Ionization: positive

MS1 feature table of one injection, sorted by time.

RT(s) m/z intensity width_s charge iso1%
112 524.168 6.4e1 6 - -
112 205.119 3.2e1 2 - -
113 166.062 7.5e1 3 - -
113 407.979 7.5e1 4 - -
113 289.966 6.6e1 5 - -
113 615.104 3.3e1 5 - -
113 219.128 3.0e1 5 - -
113 614.127 8.0e1 3 - -
113 219.134 2.6e1 6 - -
113 298.559 1.4e1 5 - -
114 484.090 7.1e1 6 - -
114 289.960 7.0e1 4 - -
114 152.059 6.4e1 5 - -
114 189.955 4.6e1 5 - -
114 229.147 4.3e1 7 - -
114 186.965 1.7e1 5 - -
114 241.151 5.0e1 13 - -
114 322.068 4.2e1 4 - -
114 260.155 3.9e1 3 - -
114 213.975 3.5e1 4 - -
116 170.047 5.3e1 3 - -
116 158.003 1.4e1 5 - -
117 462.227 3.3e1 5 - -
118 130.967 2.6e1 14 - -
118 133.111 4.1e1 3 - -
119 269.711 3.3e1 3 - -
119 268.666 1.7e1 3 - -
119 121.069 5.8e1 5 - -
119 269.603 4.0e1 4 - -
120 219.131 4.2e1 4 - -
121 233.146 3.8e1 3 - -
121 116.076 2.8e1 5 - -
121 128.956 2.0e1 6 - -
121 702.060 1.6e1 2 - -
122 516.198 4.7e1 3 - -
122 385.246 1.9e1 4 - -
123 284.092 7.1e1 5 - -
123 474.195 6.1e1 3 - -
123 288.198 1.9e1 5 - -
123 447.187 2.8e1 4 - -
125 239.096 2.8e1 4 - -
125 326.169 1.7e1 4 - -
127 113.970 4.7e1 7 - -
128 130.971 4.7e1 9 - -
128 316.137 3.1e1 3 - -
128 136.068 1.6e1 6 - -
128 116.064 1.5e1 4 - -
129 422.087 5.9e1 3 1 17
130 158.005 2.2e1 16 - -
130 102.016 1.5e1 6 - -
131 338.058 1.6e1 3 - -
131 221.086 5.5e1 3 - -
132 568.103 6.9e1 4 - -
132 203.082 5.2e1 5 - -
132 128.955 3.9e1 9 - -
132 148.061 1.4e1 4 - -
132 141.965 5.3e1 4 - -
133 111.028 1.4e1 4 - -
133 158.963 7.8e1 11 1 13
133 150.056 2.5e1 4 - -
133 412.025 2.0e1 3 - -
134 269.107 3.7e1 4 - -
134 114.973 1.7e1 4 - -
135 101.029 1.9e1 3 - -
135 137.061 1.8e1 4 - -
136 203.135 7.6e1 3 - -
136 335.120 7.4e1 3 - -
136 151.092 2.7e1 3 - -
136 177.104 1.3e1 3 - -
137 158.965 7.0e1 7 - -
138 253.113 2.3e1 4 - -
138 538.094 5.8e1 3 - -
139 114.977 1.3e1 5 - -
140 189.123 5.9e1 2 - -
140 130.056 1.5e1 3 - -
141 283.117 5.3e1 3 - -
142 169.052 5.8e1 4 - -
142 314.166 2.7e1 4 - -
143 130.972 5.3e1 22 - -
143 215.136 3.2e1 7 - -
143 186.958 2.9e1 5 - -
143 217.150 6.4e1 4 - -
144 318.155 3.9e1 4 - -
144 130.008 1.7e1 6 - -
144 102.020 1.3e1 5 - -
146 121.089 3.1e1 3 - -
147 138.060 2.8e1 4 - -
147 554.686 2.2e1 2 - -
147 158.000 1.9e1 4 - -
147 111.023 1.7e1 3 - -
148 281.108 3.1e1 4 - -
149 443.133 3.3e1 3 - -
151 279.095 5.8e1 2 - -
153 103.059 7.1e1 3 - -
153 107.054 2.5e1 3 - -
154 745.319 4.8e1 6 - -
155 128.955 4.9e1 20 - -
156 311.112 6.0e1 4 - -
157 141.960 5.4e1 8 - -
158 369.988 6.6e1 4 - -
158 128.956 4.1e1 12 - -
159 155.033 4.9e1 2 - -
159 370.988 2.9e1 3 - -
159 137.027 1.8e1 4 - -
159 155.037 4.6e1 4 - -
159 195.122 3.0e1 2 - -
159 412.011 1.9e1 3 - -
160 433.166 5.2e1 2 - -
161 141.965 5.1e1 11 - -
162 319.021 1.9e1 3 - -
164 130.973 4.4e1 6 - -
164 166.086 1.6e1 5 - -
167 114.974 1.4e1 13 - -
167 130.970 5.2e1 23 - -
167 242.144 2.5e1 3 - -
167 491.167 1.7e1 3 - -
168 158.006 4.2e1 7 - -
169 113.969 6.0e1 36 - -
169 111.021 1.5e1 4 - -
169 223.106 1.5e1 4 - -
169 141.962 4.5e1 12 - -
169 111.989 1.5e1 6 - -
172 132.106 4.0e1 3 - -
172 430.175 2.0e1 3 - -
173 143.120 1.9e1 3 - -
173 130.014 1.4e1 3 - -
174 231.164 7.2e1 2 - -
175 344.169 1.3e1 2 - -
175 470.114 3.4e1 3 - -
175 531.256 1.5e1 4 - -
175 115.971 1.3e1 3 - -
176 474.150 4.6e1 5 - -
176 247.115 2.2e1 3 - -
177 229.152 3.7e1 7 - -
177 111.024 2.4e1 11 - -
177 466.054 7.5e1 3 - -
178 163.061 2.0e1 3 - -
178 235.052 3.7e1 3 - -
178 205.045 1.5e1 3 - -
180 141.962 4.6e1 17 - -
182 136.065 3.4e1 3 - -
182 158.004 3.4e1 11 - -
184 128.956 4.4e1 12 - -
184 206.041 4.3e1 2 - -
184 111.025 2.5e1 9 - -
185 113.969 6.0e1 48 - -
185 253.117 4.6e1 4 - -
186 231.166 7.4e1 2 - -
186 272.105 2.4e1 3 - -
187 130.971 5.5e1 19 - -
187 177.053 3.5e1 5 - -
187 177.056 2.9e1 5 - -
189 130.010 2.0e1 16 - -
190 186.956 1.9e1 6 - -
190 361.054 1.7e1 4 - -
191 158.007 3.2e1 11 - -
192 146.063 7.1e1 3 - -
192 128.957 3.8e1 3 - -
192 209.093 2.7e1 3 - -
194 295.154 2.1e1 4 - -
195 111.020 1.9e1 7 - -
196 485.974 3.0e1 3 - -
196 111.989 1.9e1 5 - -
198 128.954 3.5e1 6 - -
199 171.064 2.8e1 2 - -
199 170.055 1.9e1 4 - -
201 227.161 7.6e1 2 - -
201 389.199 3.9e1 3 - -
201 173.132 2.3e1 2 - -
201 569.263 2.1e1 2 - -
201 797.084 6.5e1 2 - -
201 375.077 4.7e1 3 - -
202 387.072 5.8e1 3 - -
202 145.031 4.3e1 4 - -
202 305.977 3.4e1 4 - -
202 370.063 1.9e1 4 - -
202 482.000 4.2e1 3 - -
203 581.110 3.9e1 4 - -
203 529.961 2.0e1 4 - -
203 599.117 3.3e1 4 - -
204 389.217 4.9e1 3 - -
204 145.089 2.3e1 4 - -
204 743.149 1.9e1 4 - -
204 551.884 5.3e1 2 - -
204 552.553 2.2e1 3 - -
205 458.202 1.9e1 3 - -
205 111.989 1.7e1 5 - -
205 130.017 1.4e1 6 - -
206 128.954 3.5e1 9 - -
206 307.095 2.4e1 2 - -
206 409.162 1.4e1 4 - -
207 111.024 2.4e1 18 - -
208 609.144 5.7e1 4 - -
208 130.971 4.8e1 27 - -
209 114.974 1.5e1 4 - -
210 102.019 1.8e1 3 - -
210 374.211 3.1e1 3 - -
212 145.033 1.6e1 3 - -
213 826.025 7.1e1 4 - -
213 425.024 4.4e1 3 - -
213 650.993 1.9e1 3 - -
213 377.164 1.5e1 6 1 39
213 439.981 8.2e1 3 - -
213 195.064 6.9e1 4 - -
213 178.059 6.8e1 5 - -
213 409.054 6.7e1 3 - -
213 117.096 4.5e1 3 - -
213 797.071 3.8e1 4 - -
213 305.977 3.5e1 5 - -
213 735.135 3.3e1 3 - -
213 387.079 2.4e1 5 - -
214 263.134 1.8e1 3 - -
214 530.219 1.6e1 4 - -
214 843.031 1.4e1 3 - -
215 245.181 3.0e1 2 - -
215 598.111 1.8e1 6 - -
216 436.152 2.5e1 4 - -
216 585.152 3.8e1 3 - -
216 635.027 3.7e1 3 - -
217 608.065 8.0e1 2 - -
217 619.065 2.2e1 3 - -
217 595.115 1.6e1 4 - -
217 579.096 8.1e1 3 - -
217 436.158 3.4e1 5 - -
218 186.953 2.9e1 5 - -
218 130.012 1.7e1 6 - -
218 130.162 1.7e1 4 - -
219 141.963 3.3e1 4 - -
220 727.156 4.9e1 3 - -
220 111.026 2.5e1 4 - -
220 186.957 2.0e1 7 - -
220 128.955 4.4e1 18 - -
221 671.143 3.6e1 6 - -
221 597.117 2.8e1 6 - -
221 111.989 1.5e1 8 - -
221 595.129 6.8e1 3 - -
221 141.967 2.9e1 9 - -
221 158.006 2.8e1 11 - -
223 563.115 1.4e1 3 - -
223 243.045 6.5e1 3 - -
223 580.110 3.0e1 4 - -
224 158.002 3.0e1 16 - -
225 141.962 3.4e1 4 - -
226 408.157 1.8e1 3 - -
227 1217.125 4.6e1 3 - -
227 619.064 2.7e1 3 - -
227 683.026 2.6e1 4 - -
227 924.571 2.4e1 6 - -
227 587.229 1.8e1 5 - -
227 1212.109 1.4e1 4 - -
228 597.112 7.9e1 2 - -
228 634.013 6.2e1 6 - -
228 607.563 7.3e1 6 - -
228 681.020 6.9e1 3 - -
228 635.020 5.6e1 2 - -
228 1183.168 3.6e1 4 1 67
228 676.030 2.3e1 5 - -
228 1739.262 2.0e1 4 - -
228 588.303 2.0e1 4 - -
228 593.077 1.7e1 5 - -
229 680.026 5.5e1 7 - -
229 651.067 2.0e1 4 - -
229 607.073 1.8e1 4 - -
230 1794.187 2.9e1 4 - -
231 608.562 5.1e1 5 - -
231 409.156 2.7e1 4 - -
231 585.685 2.7e1 4 - -
232 207.135 6.3e1 3 - -
232 1199.140 5.5e1 4 - -
232 656.153 5.0e1 3 - -
232 1147.202 5.0e1 3 - -
232 1167.173 3.2e1 3 - -
232 599.575 2.9e1 4 - -
232 601.064 2.3e1 4 - -
233 567.781 7.6e1 5 - -
233 445.090 3.8e1 2 - -
233 592.073 5.0e1 4 - -
233 141.964 3.8e1 2 - -
233 1747.221 3.0e1 3 - -
233 708.005 2.0e1 4 - -
234 1228.129 2.7e1 4 - -
234 163.064 2.4e1 2 - -
234 1229.090 2.3e1 4 - -
235 442.104 8.3e1 3 - -
235 191.144 2.9e1 3 - -
235 111.022 2.2e1 6 - -
236 609.108 7.3e1 3 - -
236 1274.121 6.2e1 3 1 106
236 633.100 6.1e1 3 - -
236 635.083 3.4e1 3 - -
236 111.984 1.5e1 5 - -
237 332.209 3.7e1 3 - -
237 177.056 2.3e1 5 - -
238 593.165 1.8e1 3 - -
239 422.137 6.5e1 2 - -
239 334.125 4.8e1 3 - -
240 158.963 8.0e1 17 1 14
240 577.116 1.4e1 3 - -
241 112.020 1.5e1 3 - -
241 209.152 6.1e1 3 - -
241 112.965 1.5e1 11 - -
242 111.025 2.9e1 6 - -
242 263.132 2.7e1 4 - -
242 653.268 7.9e1 2 - -
242 432.240 1.6e1 4 - -
243 1175.167 1.8e1 3 - -
243 145.048 1.4e1 3 - -
243 618.024 8.3e1 3 - -
243 1152.191 4.3e1 4 - -
243 330.537 3.5e1 2 - -
244 591.575 5.3e1 4 - -
244 1975.323 5.1e1 3 - -
244 1751.205 2.0e1 4 - -
244 565.678 6.9e1 5 - -
245 665.037 7.3e1 6 - -
245 727.158 5.0e1 3 - -
245 1153.172 4.9e1 4 - -
245 588.111 3.2e1 5 - -
245 592.070 7.5e1 5 - -
245 621.015 1.5e1 4 - -
246 664.030 8.3e1 5 - -
246 611.127 6.5e1 6 - -
246 603.072 4.4e1 8 - -
247 1066.082 7.4e1 4 1 93
247 503.002 4.0e1 3 - -
248 481.072 5.7e1 4 - -
248 952.042 3.7e1 3 - -
248 463.056 2.0e1 4 - -
249 618.025 8.2e1 5 - -
249 603.064 3.4e1 4 - -
249 158.007 2.3e1 10 - -
249 691.271 1.5e1 4 - -
250 1151.190 6.3e1 4 - -
250 322.161 5.8e1 3 - -
250 1185.114 5.5e1 3 - -
250 445.090 4.3e1 4 - -
250 708.012 1.8e1 3 - -
250 666.044 1.8e1 5 - -
250 1746.190 4.6e1 2 1 140
250 549.118 4.5e1 3 - -
250 592.579 3.8e1 4 2 95
250 1749.238 2.5e1 4 - -
250 331.537 1.7e1 4 - -
251 665.031 5.3e1 3 - -
251 611.119 3.9e1 10 - -
252 159.103 6.7e1 4 - -
252 700.320 4.1e1 4 1 65
252 186.948 2.0e1 4 - -
252 613.108 1.5e1 7 - -
253 655.148 2.1e1 4 - -
253 577.107 1.9e1 6 - -
254 141.964 3.3e1 11 - -
254 495.083 6.1e1 3 - -
254 517.012 3.8e1 4 - -
254 563.006 3.0e1 2 - -
256 757.158 3.6e1 4 - -
256 235.622 2.8e1 3 - -
256 533.130 8.0e1 4 - -
257 1839.217 3.4e1 4 - -
257 1247.137 2.7e1 5 1 53
257 1211.197 8.3e1 4 1 67
257 1836.208 6.4e1 4 - -
257 1838.266 4.7e1 3 - -
257 332.189 2.3e1 3 - -
258 633.081 4.7e1 4 1 34
258 652.052 2.0e1 4 - -
258 619.083 5.7e1 5 - -
258 738.017 1.9e1 5 - -
259 529.022 3.7e1 5 - -
259 648.530 2.2e1 4 - -
259 646.039 1.6e1 3 - -
261 535.113 7.6e1 3 - -
261 158.005 2.9e1 8 - -
261 593.119 2.8e1 8 - -
261 608.909 2.4e1 4 - -
262 609.253 3.4e1 4 3 65
262 612.124 1.6e1 5 - -
263 425.997 6.3e1 3 - -
263 427.011 4.5e1 3 - -
263 355.090 8.4e1 2 - -
263 407.994 4.1e1 3 - -
263 449.080 3.0e1 3 - -
263 186.958 2.3e1 7 - -
264 773.168 2.3e1 5 - -
265 207.135 2.4e1 3 - -
265 681.054 5.8e1 2 - -
265 663.084 4.8e1 3 - -
265 1273.186 2.8e1 3 - -
265 1274.216 2.1e1 3 - -
265 316.208 1.6e1 3 - -
266 624.123 4.5e1 3 - -
266 433.091 2.1e1 4 - -
267 155.037 2.6e1 5 - -
268 804.039 4.2e1 3 3 120
268 177.058 1.4e1 7 - -
268 578.134 3.2e1 7 - -
268 581.124 2.5e1 5 - -
268 130.014 1.5e1 4 - -
269 475.220 1.8e1 3 - -
269 158.004 2.9e1 5 - -
